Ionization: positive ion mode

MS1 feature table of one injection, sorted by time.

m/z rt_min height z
478.489 2.74 3.1e4 -
478.741 2.74 1.8e4 -
637.311 2.74 1.2e4 3
556.295 2.74 1.0e4 3
478.988 2.74 8.3e3 -
447.565 2.74 7.6e3 3
400.915 2.75 7.0e3 3
415.253 2.75 3.5e4 -
538.782 2.75 2.4e4 -
538.534 2.75 1.7e4 2
441.181 2.75 1.2e4 -
300.199 2.75 1.2e4 2
431.026 2.75 7.0e3 -
431.224 2.75 6.4e3 -
599.388 2.76 3.0e4 -
263.138 2.76 9.8e3 -
514.803 2.76 8.1e3 2
273.955 2.76 5.8e3 -
343.539 2.76 1.9e4 3
525.869 2.76 1.0e4 -
526.066 2.76 7.0e3 -
526.273 2.76 5.3e3 -
657.337 2.76 5.0e3 -
343.129 2.77 7.4e3 -
657.078 2.77 6.1e3 -
397.227 2.78 1.7e4 1
492.649 2.78 7.8e3 -
509.263 2.78 5.5e3 -
492.458 2.78 5.2e3 -
615.559 2.78 5.2e3 -
442.927 2.79 2.8e4 3
471.136 2.79 2.3e4 1
123.040 2.79 1.2e4 -
663.879 2.79 1.1e4 2
312.100 2.79 1.0e4 -
248.220 2.79 9.0e3 -
160.040 2.79 7.6e3 -
443.593 2.79 6.9e3 -
455.574 2.79 5.5e3 3
451.211 2.80 8.7e3 -
446.259 2.80 5.5e3 1
462.254 2.80 2.6e4 1
250.605 2.80 7.1e3 -
609.296 2.80 6.8e3 1
472.776 2.81 6.6e3 2
439.165 2.82 3.6e4 1
375.164 2.82 5.8e3 -
420.575 2.82 5.3e3 3
521.782 2.83 9.2e3 2
513.299 2.83 6.7e3 -
177.953 2.83 5.4e3 -
576.625 2.83 5.7e3 -
513.053 2.83 5.6e3 -
459.280 2.84 1.5e4 -
498.945 2.84 1.1e4 3
497.233 2.84 6.3e3 -
513.610 2.85 5.8e3 3
645.315 2.85 5.8e3 2
255.945 2.86 1.1e4 -
565.604 2.86 4.7e4 3
538.278 2.86 8.9e3 2
538.528 2.86 8.2e3 2
156.041 2.86 7.7e3 2
407.136 2.87 8.4e3 -
434.194 2.87 8.3e3 -
433.944 2.87 7.5e3 2
594.614 2.87 7.0e3 3
578.252 2.87 5.6e3 3
501.604 2.87 1.1e4 3
469.751 2.87 6.9e3 -
495.234 2.87 5.0e3 -
520.803 2.88 4.1e4 2
393.200 2.88 3.4e4 2
393.452 2.88 2.9e4 -
523.930 2.88 1.6e4 3
469.502 2.88 6.3e3 2
360.186 2.88 6.0e3 3
393.954 2.88 5.4e3 -
516.310 2.89 1.3e4 1
452.277 2.89 6.3e3 2
637.868 2.89 5.5e3 2
734.704 2.89 5.5e3 3
681.383 2.90 1.2e4 2
681.377 2.90 1.1e4 2
462.744 2.91 9.1e3 -
445.006 2.91 8.5e3 2
503.304 2.91 8.3e3 -
445.257 2.91 8.2e3 -
525.287 2.91 5.5e4 1
471.259 2.93 1.6e4 -
471.010 2.93 1.4e4 2
572.813 2.93 6.9e3 -
441.181 2.93 5.1e4 1
564.317 2.93 2.4e4 2
463.163 2.93 2.1e4 -
465.160 2.93 7.5e3 -
627.674 2.93 7.3e3 -
377.183 2.93 7.1e3 -
562.292 2.93 5.7e3 3
218.151 2.94 5.2e3 -
400.240 2.95 1.3e4 3
610.843 2.95 7.4e3 2
514.803 2.95 5.5e3 2
599.840 2.95 3.9e4 2
412.876 2.95 8.1e3 3
272.933 2.96 7.3e3 -
571.331 2.96 5.6e3 2
255.944 2.96 1.2e4 -
382.141 2.97 9.6e3 -
564.358 2.97 5.9e4 1
569.313 2.97 3.6e4 1
606.841 2.97 6.1e3 -
547.324 2.97 5.8e3 -
441.396 2.98 4.1e4 -
276.126 2.98 5.8e3 -
459.231 2.99 2.7e4 2
459.480 2.99 2.6e4 -
611.970 2.99 1.0e4 3
479.137 2.99 7.7e3 -
437.251 2.99 6.7e3 2
459.980 2.99 6.3e3 -
126.128 2.99 6.2e3 -
183.185 3.00 8.9e3 -
134.096 3.00 6.3e3 -
616.998 3.01 7.6e3 -
141.003 3.01 6.0e3 -
703.034 3.01 5.8e3 3
239.966 3.01 6.4e3 -
298.044 3.02 5.3e4 -
241.981 3.02 3.3e4 -
316.055 3.02 2.0e4 -
198.941 3.02 1.5e4 -
273.955 3.02 8.4e3 -
101.949 3.02 8.1e3 -
496.612 3.02 6.5e3 -
784.354 3.03 1.1e4 1
608.385 3.03 4.6e4 1
613.339 3.03 2.3e4 1
427.167 3.03 8.8e3 -
535.560 3.03 6.8e3 -
626.839 3.03 5.8e3 2
535.887 3.03 5.2e3 -
112.977 3.04 9.2e3 -
553.952 3.04 8.0e3 3
652.031 3.04 5.7e3 3
646.842 3.05 8.0e3 2
520.269 3.06 2.1e4 3
457.008 3.06 7.5e3 2
779.895 3.06 5.5e3 -
689.365 3.06 4.5e4 2
689.115 3.06 3.7e4 2
552.098 3.06 3.4e4 -
559.286 3.06 1.4e4 -
698.851 3.06 1.1e4 2
258.715 3.06 1.1e4 -
656.593 3.06 7.9e3 2
279.092 3.06 7.5e3 -
656.842 3.06 7.4e3 -
698.603 3.06 7.1e3 2
540.039 3.06 7.0e3 -
918.484 3.06 7.0e3 3
539.790 3.06 6.2e3 2
631.828 3.06 5.1e3 2
551.897 3.07 6.9e4 -
551.497 3.07 5.8e4 1
515.423 3.07 1.6e4 1
552.297 3.07 1.6e4 -
559.486 3.07 9.8e3 -
559.081 3.07 8.1e3 -
459.745 3.07 5.1e3 3
609.807 3.08 6.3e3 -
459.916 3.08 6.2e3 3
457.177 3.08 2.0e4 1
481.237 3.08 7.2e3 3
479.160 3.08 5.6e3 -
556.989 3.09 3.6e4 3
427.482 3.09 8.9e3 -
427.734 3.09 8.5e3 -
835.478 3.09 6.3e3 2
657.364 3.09 1.8e4 1
653.413 3.09 8.1e3 -
569.635 3.09 6.9e3 -
843.376 3.10 5.2e3 2
411.172 3.10 4.7e4 1
539.298 3.10 1.3e4 3
433.152 3.10 1.1e4 -
442.757 3.10 7.7e3 2
675.104 3.10 6.2e3 -
674.908 3.10 5.1e3 -
726.339 3.11 3.0e4 2
243.206 3.11 1.4e4 -
497.212 3.11 8.8e3 3
443.012 3.11 6.7e3 2
451.216 3.12 1.5e4 -
470.761 3.12 1.7e4 2
422.549 3.12 1.3e4 3
633.321 3.12 7.3e3 2
435.200 3.12 5.0e3 3
936.128 3.13 7.3e3 -
272.936 3.13 6.7e3 -
655.886 3.13 6.0e3 2
936.418 3.13 5.9e3 -
935.844 3.13 5.8e3 -
935.994 3.13 8.5e3 -
936.272 3.13 7.5e3 -
963.136 3.13 6.6e3 -
423.171 3.14 8.2e3 1
445.151 3.14 5.1e3 -
696.436 3.14 2.4e4 1
962.714 3.14 1.5e4 -
962.566 3.14 1.3e4 -
701.389 3.14 1.3e4 1
962.856 3.14 1.3e4 -
273.166 3.14 1.2e4 -
962.429 3.14 1.1e4 1
962.997 3.14 1.0e4 -
348.721 3.14 6.6e3 -
717.667 3.14 6.1e3 -
963.281 3.14 5.6e3 -
340.209 3.14 5.3e3 -
351.198 3.14 5.2e3 -
962.287 3.14 5.2e3 -
713.420 3.15 5.7e3 -
229.139 3.15 1.4e4 1
239.088 3.16 2.0e4 -
260.185 3.16 1.7e4 -
217.107 3.16 6.4e3 -
572.834 3.16 1.1e4 2
918.983 3.16 6.7e3 -
358.712 3.17 9.8e3 -
919.128 3.17 7.2e3 -
204.102 3.17 6.1e3 -
919.274 3.17 5.8e3 -
918.846 3.17 5.7e3 -
241.105 3.18 3.4e4 -
160.042 3.18 5.7e3 -
350.116 3.18 5.0e3 -
740.461 3.19 1.8e4 1
745.415 3.19 9.8e3 -
370.738 3.19 9.4e3 2
362.221 3.19 5.1e3 -
430.242 3.21 2.8e4 1
503.787 3.21 1.1e4 -
503.534 3.21 9.6e3 2
735.394 3.22 6.6e3 -
735.645 3.22 5.7e3 -
588.519 3.23 7.2e3 -
588.721 3.23 6.9e3 -
784.487 3.23 1.4e4 1
392.748 3.23 1.0e4 2
401.260 3.23 8.9e3 -
789.437 3.23 8.2e3 -
431.708 3.24 8.0e3 -
403.739 3.24 6.3e3 2
695.961 3.26 4.0e4 -
696.162 3.26 2.6e4 -
427.884 3.26 2.6e4 3
580.134 3.26 2.0e4 -
579.967 3.26 1.9e4 3
695.557 3.26 1.9e4 1
696.363 3.26 1.7e4 -
255.945 3.26 1.1e4 -
579.804 3.26 9.5e3 1
869.443 3.26 9.1e3 2
580.468 3.26 8.2e3 -
652.310 3.26 6.4e3 2
82.014 3.26 5.3e3 -
869.193 3.26 5.2e3 2
422.558 3.26 5.0e3 3
622.348 3.26 7.0e4 2
695.761 3.26 3.7e4 -
633.340 3.26 2.5e4 2
641.322 3.26 2.3e4 2
259.203 3.26 1.9e4 1
141.000 3.26 7.1e3 -
563.808 3.26 6.7e3 2
660.295 3.26 5.9e3 -
703.561 3.26 5.1e3 -
440.533 3.26 5.0e3 -
833.462 3.27 6.6e3 1
423.274 3.27 1.3e4 2
828.514 3.27 1.3e4 -
414.763 3.27 1.2e4 2
425.753 3.27 9.6e3 -
231.907 3.28 5.3e3 -
553.781 3.28 8.0e3 -
553.529 3.29 6.2e3 2
184.002 3.30 1.1e4 -
203.063 3.30 9.3e3 -
299.110 3.30 3.2e4 1
406.652 3.31 1.1e4 2
445.289 3.31 1.8e4 2
436.773 3.31 1.0e4 2
447.765 3.31 1.0e4 -
877.494 3.31 6.1e3 -
766.857 3.32 1.3e4 -
767.015 3.32 8.2e3 -
996.607 3.32 6.1e3 -
712.370 3.32 5.6e3 -
285.131 3.32 2.1e4 -
779.705 3.32 1.7e4 -
830.677 3.32 1.3e4 -
952.523 3.32 1.1e4 -
952.632 3.32 9.1e3 -
848.267 3.32 6.0e3 -
664.874 3.32 5.9e3 -
846.070 3.33 5.7e4 -
769.431 3.33 4.9e4 -
846.270 3.33 3.6e4 -
185.114 3.33 3.6e4 1
939.959 3.33 3.2e4 -
939.849 3.33 2.9e4 -
939.740 3.33 2.4e4 3
769.612 3.33 2.3e4 -
779.520 3.33 1.8e4 -
857.466 3.33 1.7e4 -
714.815 3.33 1.5e4 -
857.572 3.33 1.4e4 -
940.294 3.33 1.4e4 -
659.828 3.33 1.1e4 -
247.086 3.33 8.5e3 -
952.408 3.33 8.5e3 3
996.507 3.33 7.5e3 -
952.855 3.33 7.2e3 -
857.772 3.33 6.7e3 -
944.181 3.33 6.3e3 -
604.625 3.33 6.2e3 -
944.070 3.33 6.1e3 -
944.292 3.33 5.5e3 -
713.944 3.33 5.2e3 -
940.523 3.33 5.1e3 -
705.310 3.33 6.9e4 -
650.978 3.33 3.4e4 -
940.184 3.33 2.0e4 -
651.289 3.33 1.4e4 -
705.646 3.33 9.6e3 -
849.858 3.33 8.2e3 -
772.876 3.33 6.0e3 -
660.059 3.33 5.4e3 -
714.644 3.34 1.7e4 -
846.469 3.34 1.6e4 -
845.964 3.34 5.7e4 -
467.301 3.35 2.2e4 2
469.779 3.35 1.1e4 2
458.787 3.35 9.9e3 2
895.623 3.35 9.8e3 -
916.563 3.35 8.3e3 -
895.420 3.35 6.5e3 -
746.354 3.35 6.3e3 2
545.053 3.35 5.7e3 -
896.025 3.35 5.6e3 -
240.150 3.35 1.7e4 -
895.818 3.35 8.3e3 -
664.609 3.35 7.8e3 -
746.516 3.35 7.7e3 3
516.544 3.35 7.3e3 -
516.297 3.35 6.3e3 2
939.513 3.36 5.5e3 -
738.389 3.36 5.0e3 -
690.616 3.36 6.2e3 3
527.701 3.36 5.9e3 2
239.966 3.36 5.7e3 -
703.268 3.36 5.4e3 3
942.395 3.37 8.0e3 -
594.549 3.37 6.5e3 -
594.296 3.37 5.5e3 2
663.863 3.37 6.8e3 -
594.543 3.37 5.9e3 2
489.314 3.38 2.5e4 2
491.791 3.38 1.3e4 2
480.801 3.38 8.2e3 -
960.590 3.38 6.6e3 -
998.622 3.38 6.3e3 -
998.746 3.38 5.9e3 -
991.378 3.39 3.0e4 -
881.170 3.39 1.7e4 -
922.616 3.39 5.2e3 -
922.395 3.39 5.1e3 -
933.002 3.40 3.1e4 -
427.666 3.40 3.1e4 -
509.139 3.40 3.0e4 1
377.184 3.40 2.5e4 1
463.143 3.40 2.2e4 1
855.376 3.40 1.7e4 1
881.281 3.40 1.7e4 -
447.386 3.40 1.7e4 -
425.772 3.40 1.7e4 -
389.210 3.40 1.1e4 -
871.646 3.40 8.9e3 -
429.394 3.40 7.8e3 -
335.175 3.40 5.4e3 -
873.641 3.40 5.1e3 -
991.317 3.41 3.6e4 -
933.119 3.41 2.7e4 -
126.127 3.41 1.9e4 -
933.235 3.41 1.8e4 -
881.338 3.41 1.6e4 -
881.113 3.41 1.5e4 -
991.628 3.41 1.2e4 -
526.129 3.41 1.0e4 -
